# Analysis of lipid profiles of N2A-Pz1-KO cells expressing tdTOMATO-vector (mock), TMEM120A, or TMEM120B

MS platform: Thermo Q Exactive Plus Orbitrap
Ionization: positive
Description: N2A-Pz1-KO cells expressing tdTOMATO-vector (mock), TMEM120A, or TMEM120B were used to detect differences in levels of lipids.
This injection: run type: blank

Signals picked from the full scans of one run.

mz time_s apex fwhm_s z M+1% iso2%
359.2061 1256 1.3e4 82 - - -
567.9143 1259 3.4e4 5 - - -
454.8667 1259 2.5e4 241 - - -
556.8917 1259 1.5e4 242 - - -
332.2919 1261 1.4e4 110 - - -
567.9136 1262 2.7e4 6 - - -
309.2028 1264 1.7e4 262 - - -
567.9148 1267 3.0e4 12 - - -
902.3937 1267 1.6e4 22 - - -
538.8811 1268 3.1e4 360 - - -
568.9826 1272 2.5e4 327 - - -
452.8697 1273 2.8e4 316 - - -
344.3155 1274 1.5e4 80 - - -
615.8870 1275 2.5e4 300 - - -
324.2377 1277 1.4e4 96 - - -
432.2223 1277 1.3e4 95 - - -
436.2537 1277 1.4e4 64 - - -
567.9140 1278 3.4e4 8 - - -
362.8990 1278 2.0e4 9 - - -
685.4348 1280 1.3e4 137 - - -
315.1777 1281 1.6e4 34 - - -
462.3690 1282 1.5e4 47 - - -
392.9932 1284 1.5e4 118 - - -
885.3668 1285 1.4e4 14 - - -
599.9409 1285 1.4e4 34 - - -
360.3619 1285 1.4e4 58 - - -
567.9150 1286 3.1e4 7 - - -
449.3596 1286 1.8e4 300 - - -
309.0192 1287 2.4e4 104 - - -
587.8923 1287 1.6e4 163 - - -
400.3497 1287 1.4e4 89 - - -
567.9123 1289 3.6e4 10 - - -
399.3077 1289 1.6e4 151 - - -
435.3144 1289 1.4e4 46 - - -
535.8824 1290 4.2e4 385 - - -
315.1775 1294 1.3e4 4 - - -
508.0038 1296 1.4e4 78 - - -
372.2563 1296 1.5e4 43 - - -
442.3005 1298 2.7e4 225 - - -
438.2905 1300 1.4e4 13 - - -
533.9204 1300 1.3e4 31 - - -
449.0197 1300 1.4e4 53 - - -
316.2842 1300 1.4e4 39 - - -
411.2451 1301 2.0e4 223 - - -
405.1854 1301 1.5e4 239 - - -
537.9150 1302 3.0e4 381 - - -
495.2690 1302 1.4e4 133 - - -
301.2110 1303 3.2e4 238 - - -
437.2870 1303 4.2e4 320 - - -
468.3220 1304 1.4e4 49 - - -
487.3586 1304 2.5e4 283 - - -
565.9462 1304 1.5e4 79 - - -
392.2637 1305 1.4e4 25 - - -
567.9144 1306 3.1e4 25 - - -
442.3263 1306 2.2e4 206 - - -
359.2061 1306 1.3e4 53 - - -
420.2950 1307 1.3e4 7 - - -
470.3320 1308 1.4e4 32 - - -
369.3835 1309 1.6e4 304 - - -
446.2381 1309 1.4e4 24 - - -
567.9151 1309 2.9e4 11 - - -
337.8772 1312 1.6e4 41 - - -
437.3733 1312 1.6e4 123 - - -
685.4350 1315 1.6e4 26 - - -
357.2606 1318 2.2e4 130 - - -
387.1985 1318 1.4e4 35 - - -
530.2240 1319 2.4e4 17 - - -
315.1776 1320 1.7e4 11 - - -
567.9154 1321 2.2e4 3 - - -
441.2090 1321 1.5e4 229 - - -
389.2507 1321 1.3e4 66 - - -
305.1567 1322 2.7e4 24 - - -
345.1879 1322 1.7e4 165 - - -
344.2279 1323 2.5e4 39 - - -
332.9057 1323 1.5e4 238 - - -
543.1458 1323 3.5e4 19 1 30 -
518.2042 1324 2.3e4 17 - - -
567.9145 1324 1.9e4 4 - - -
502.1927 1324 5.2e4 17 1 29 -
481.2620 1324 2.4e4 17 - - -
401.2070 1324 1.5e4 25 - - -
329.9314 1325 2.0e4 13 - - -
453.2093 1325 1.8e4 35 - - -
589.5300 1325 1.7e4 36 - - -
569.3145 1325 1.6e4 15 - - -
495.2200 1325 1.3e4 20 - - -
356.9503 1325 1.6e4 13 - - -
373.2195 1326 1.9e4 23 - - -
497.9948 1326 1.5e4 12 - - -
564.3592 1327 3.9e4 21 - - -
313.2342 1327 3.2e4 209 - - -
411.9346 1327 2.7e4 11 - - -
652.4117 1327 2.1e4 20 - - -
493.9378 1327 2.0e4 12 - - -
507.1483 1327 1.6e4 22 - - -
415.9915 1327 1.5e4 11 - - -
435.1988 1327 1.4e4 22 - - -
565.1277 1327 2.2e4 16 - - -
332.2121 1327 1.6e4 74 - - -
399.1988 1327 1.4e4 25 - - -
438.9537 1327 1.4e4 12 - - -
393.2093 1328 2.4e4 18 - - -
525.2885 1328 2.0e4 16 - - -
397.1829 1328 1.5e4 243 - - -
520.3330 1328 5.2e4 21 1 24 -
437.2357 1328 2.8e4 17 - - -
349.1836 1328 1.7e4 13 - - -
520.9570 1328 1.5e4 11 - - -
579.9980 1328 1.5e4 10 - - -
384.9156 1328 1.4e4 10 - - -
331.0140 1329 5.2e4 22 - - -
425.2142 1329 2.4e4 117 - - -
696.4376 1329 1.6e4 19 - - -
413.0172 1330 4.2e4 14 1 15 -
495.0204 1330 3.8e4 12 1 23 -
608.3853 1330 2.8e4 20 1 30 -
489.2096 1330 1.4e4 17 - - -
476.3067 1330 5.9e4 21 1 28 -
388.2540 1330 4.3e4 23 - - -
421.2325 1330 1.5e4 14 - - -
577.0237 1331 3.2e4 11 - - -
432.2804 1331 5.8e4 21 - - -
366.1389 1331 3.6e4 128 - - -
569.4333 1331 3.1e4 18 1 44 -
303.1414 1331 1.9e4 20 - - -
305.1379 1331 1.5e4 12 - - -
654.9699 1331 1.5e4 11 - - -
329.1569 1331 1.3e4 25 - - -
517.9826 1332 5.0e4 11 - - -
490.9634 1332 5.0e4 11 - - -
457.2715 1332 2.1e4 13 - - -
325.1129 1332 1.6e4 14 - - -
681.9885 1332 1.5e4 9 - - -
659.0267 1332 1.3e4 10 - - -
326.9571 1332 3.8e4 13 - - -
500.9923 1332 2.6e4 10 - - -
409.2715 1332 1.7e4 15 1 39 -
338.1077 1333 3.2e4 41 - - -
481.2928 1333 3.1e4 13 1 32 -
447.1087 1333 1.9e4 9 - - -
453.2614 1333 1.9e4 13 1 30 -
312.0042 1333 1.5e4 11 - - -
492.9605 1333 1.5e4 9 - - -
328.9541 1333 1.4e4 12 - - -
365.2776 1333 3.6e4 11 1 21 -
352.2483 1333 2.9e4 33 - - -
572.9667 1333 2.9e4 9 - - -
599.9856 1333 2.3e4 10 - - -
638.9995 1333 2.0e4 10 - - -
315.1779 1333 2.0e4 18 - - -
391.1307 1334 5.0e4 11 1 24 -
346.0095 1334 3.0e4 14 - - -
418.9890 1334 2.3e4 11 - - -
761.0175 1334 2.2e4 8 1 32 -
429.2404 1334 1.8e4 13 - - -
313.0053 1334 1.5e4 9 - - -
679.0142 1335 4.3e4 8 1 20 -
333.9727 1335 2.6e4 14 - - -
556.9964 1335 2.4e4 10 - - -
353.0786 1335 2.3e4 15 - - -
366.1088 1335 2.0e4 15 - - -
575.0168 1335 1.6e4 7 - - -
381.2515 1335 1.5e4 9 - - -
400.1814 1335 2.2e4 13 - - -
410.9301 1335 1.8e4 9 - - -
530.9823 1335 1.8e4 10 - - -
366.0127 1335 1.6e4 10 - - -
530.0193 1335 1.6e4 9 - - -
376.2977 1336 4.3e4 13 1 26 -
381.1099 1336 2.3e4 16 1 24 -
492.9334 1336 1.5e4 7 - - -
366.9757 1336 4.0e4 10 1 12 -
493.0136 1336 2.7e4 11 1 22 -
448.9787 1336 2.6e4 10 - - -
448.0158 1336 2.1e4 8 - - -
335.1196 1336 2.1e4 19 - - -
411.0104 1337 5.7e4 13 1 16 14
317.1153 1337 2.4e4 23 - - -
328.9269 1337 2.4e4 10 - - -
326.0976 1337 3.6e4 6 1 19 -
354.2260 1338 2.0e4 13 - - -
590.9948 1338 1.5e4 12 - - -
508.9917 1342 3.2e4 15 - - -
389.0158 1348 1.5e4 23 - - -
486.9966 1352 3.3e4 30 - - -
367.0701 1354 1.5e4 20 - - -
347.1217 1354 1.5e4 14 - - -
364.9783 1355 5.3e4 23 - - -
383.0475 1355 3.4e4 23 1 15 -
446.9814 1355 1.9e4 25 - - -
345.1244 1356 4.8e4 18 1 21 -
325.0232 1356 1.8e4 19 - - -
324.9875 1357 2.8e4 24 - - -
323.9906 1357 2.0e4 22 1 15 -
562.9825 1358 3.0e4 22 1 22 -
353.9783 1359 1.8e4 26 - - -
598.9534 1359 1.5e4 18 1 34 -
419.0188 1359 1.4e4 21 - - -
376.9718 1359 1.4e4 20 - - -
302.0451 1359 1.5e4 18 1 28 -
361.0655 1360 2.6e4 24 1 17 23
321.0525 1360 1.7e4 25 - - -
416.9868 1360 2.2e4 21 1 17 26
399.0251 1361 4.9e4 30 - - -
440.9645 1361 4.0e4 22 - - -
340.9713 1361 1.6e4 29 - - -
638.9686 1361 1.5e4 20 1 38 -
318.0252 1362 3.6e4 30 - - -
398.9760 1362 3.3e4 22 1 15 18
358.9611 1362 1.5e4 22 - - -
380.9559 1362 4.0e4 27 1 13 -
319.0182 1362 3.2e4 29 1 16 61
459.0337 1362 2.6e4 21 - - -
516.9508 1362 1.4e4 17 - - -
522.9677 1363 2.9e4 23 - - -
303.0420 1363 2.0e4 22 - - -
556.9657 1363 2.1e4 20 1 35 -
336.9904 1363 1.9e4 31 - - -
320.0556 1363 1.6e4 24 - - -
654.9460 1364 3.0e4 26 - - -
357.9380 1364 2.2e4 33 - - -
374.9387 1365 2.9e4 26 - - -
660.9629 1365 2.7e4 28 - - -
614.9313 1365 1.6e4 23 - - -
392.9492 1365 1.4e4 30 - - -
696.9341 1365 1.3e4 25 - - -
368.9780 1365 1.4e4 27 - - -
456.9421 1366 4.7e4 31 - - -
335.9925 1366 1.6e4 27 - - -
432.9643 1366 5.3e4 29 1 12 -
572.9431 1366 4.3e4 24 1 17 -
538.9454 1366 3.8e4 31 - - -
497.9604 1366 2.3e4 27 1 23 -
532.9286 1368 1.7e4 23 - - -
475.0114 1369 5.0e4 29 - - -
474.9751 1370 2.1e4 30 - - -
514.9297 1370 1.6e4 31 - - -
336.0358 1374 1.5e4 34 - - -
